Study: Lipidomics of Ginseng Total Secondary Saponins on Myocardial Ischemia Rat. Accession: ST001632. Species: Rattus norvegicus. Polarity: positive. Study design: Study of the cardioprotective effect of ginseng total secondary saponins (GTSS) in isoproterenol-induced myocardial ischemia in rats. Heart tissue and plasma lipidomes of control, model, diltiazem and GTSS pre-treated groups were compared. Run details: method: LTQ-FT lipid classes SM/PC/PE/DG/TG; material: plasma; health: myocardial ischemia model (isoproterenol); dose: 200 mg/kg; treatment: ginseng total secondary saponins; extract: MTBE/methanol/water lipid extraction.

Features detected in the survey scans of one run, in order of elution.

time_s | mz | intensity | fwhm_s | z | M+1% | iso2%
1177 | 459.322 | 1.1e4 | 14 | - | - | -
1177 | 920.770 | 8.6e3 | 14 | - | - | -
1179 | 404.236 | 7.4e3 | 7 | - | - | -
1179 | 680.480 | 7.3e3 | 19 | - | - | -
1180 | 783.572 | 1.0e4 | 36 | - | - | -
1196 | 602.396 | 8.5e3 | 19 | - | - | -
1197 | 964.927 | 1.1e4 | 8 | - | - | -
1198 | 787.604 | 9.7e3 | 17 | - | - | -
1200 | 426.218 | 9.4e3 | 9 | - | - | -
1202 | 429.240 | 8.5e3 | 10 | - | - | -
1203 | 760.585 | 9.3e3 | 15 | - | - | -
1210 | 429.240 | 9.8e3 | 15 | - | - | -
1215 | 874.784 | 7.9e3 | 18 | - | - | -
1217 | 872.771 | 9.5e3 | 7 | - | - | -
1218 | 459.322 | 7.3e3 | 4 | - | - | -
1219 | 827.440 | 8.3e3 | 6 | - | - | -
1220 | 834.601 | 1.1e4 | 13 | - | - | -
1223 | 680.479 | 7.1e3 | 17 | - | - | -
1225 | 816.496 | 7.8e3 | 7 | - | - | -
1225 | 681.518 | 7.7e3 | 6 | - | - | -
1228 | 808.584 | 6.9e3 | 7 | - | - | -
1229 | 566.428 | 6.9e3 | 7 | - | - | -
1232 | 454.292 | 7.9e3 | 12 | - | - | -
1233 | 638.572 | 8.9e3 | 7 | - | - | -
1244 | 760.585 | 8.3e3 | 5 | - | - | -
1250 | 816.494 | 7.8e3 | 16 | - | - | -
1252 | 680.479 | 8.7e3 | 13 | - | - | -
1253 | 834.601 | 1.1e4 | 17 | - | - | -
1253 | 787.603 | 1.1e4 | 16 | - | - | -
1260 | 698.545 | 1.1e4 | 19 | - | - | -
1262 | 520.436 | 8.3e3 | 10 | - | - | -
1265 | 429.240 | 8.8e3 | 20 | - | - | -
1273 | 698.544 | 1.1e4 | 5 | - | - | -
1277 | 783.572 | 1.1e4 | 29 | - | - | -
1277 | 787.604 | 1.2e4 | 13 | - | - | -
1284 | 811.630 | 1.0e4 | 9 | - | - | -
1297 | 922.708 | 8.1e3 | 5 | - | - | -
1298 | 429.240 | 8.0e3 | 7 | - | - | -
1298 | 816.493 | 6.5e3 | 6 | - | - | -
1309 | 426.218 | 9.7e3 | 17 | - | - | -
1315 | 874.787 | 8.2e3 | 7 | - | - | -
1315 | 783.572 | 8.0e3 | 17 | - | - | -
1320 | 806.569 | 1.2e4 | 33 | - | - | -
1330 | 783.572 | 1.1e4 | 33 | - | - | -
1332 | 827.439 | 9.3e3 | 14 | - | - | -
1335 | 679.489 | 6.3e3 | 9 | - | - | -
1335 | 520.436 | 5.8e3 | 8 | - | - | -
1345 | 471.270 | 1.2e4 | 28 | - | - | -
1345 | 698.544 | 1.0e4 | 17 | - | - | -
1347 | 602.395 | 7.6e3 | 17 | - | - | -
1354 | 429.240 | 1.2e4 | 33 | - | - | -
1356 | 492.405 | 9.8e3 | 11 | - | - | -
1356 | 703.498 | 6.4e3 | 10 | - | - | -
1358 | 698.545 | 8.7e3 | 9 | - | - | -
1360 | 816.494 | 1.1e4 | 8 | - | - | -
1365 | 426.218 | 8.3e3 | 22 | - | - | -
1366 | 811.628 | 1.2e4 | 58 | - | - | -
1367 | 783.572 | 9.6e3 | 15 | - | - | -
1374 | 471.270 | 9.5e3 | 12 | - | - | -
1382 | 787.604 | 1.2e4 | 20 | - | - | -
1386 | 471.270 | 1.0e4 | 10 | - | - | -
1387 | 698.544 | 1.1e4 | 12 | - | - | -
1388 | 834.601 | 1.1e4 | 6 | - | - | -
1389 | 442.389 | 1.1e4 | 13 | - | - | -
1394 | 429.240 | 1.1e4 | 30 | - | - | -
1403 | 783.571 | 6.9e3 | 8 | - | - | -
1406 | 806.569 | 1.2e4 | 31 | - | - | -
1406 | 602.395 | 9.9e3 | 10 | - | - | -
1406 | 404.236 | 8.2e3 | 12 | - | - | -
1409 | 783.572 | 7.7e3 | 8 | - | - | -
1423 | 922.707 | 8.7e3 | 13 | - | - | -
1429 | 471.270 | 1.0e4 | 6 | - | - | -
1429 | 698.545 | 8.2e3 | 10 | - | - | -
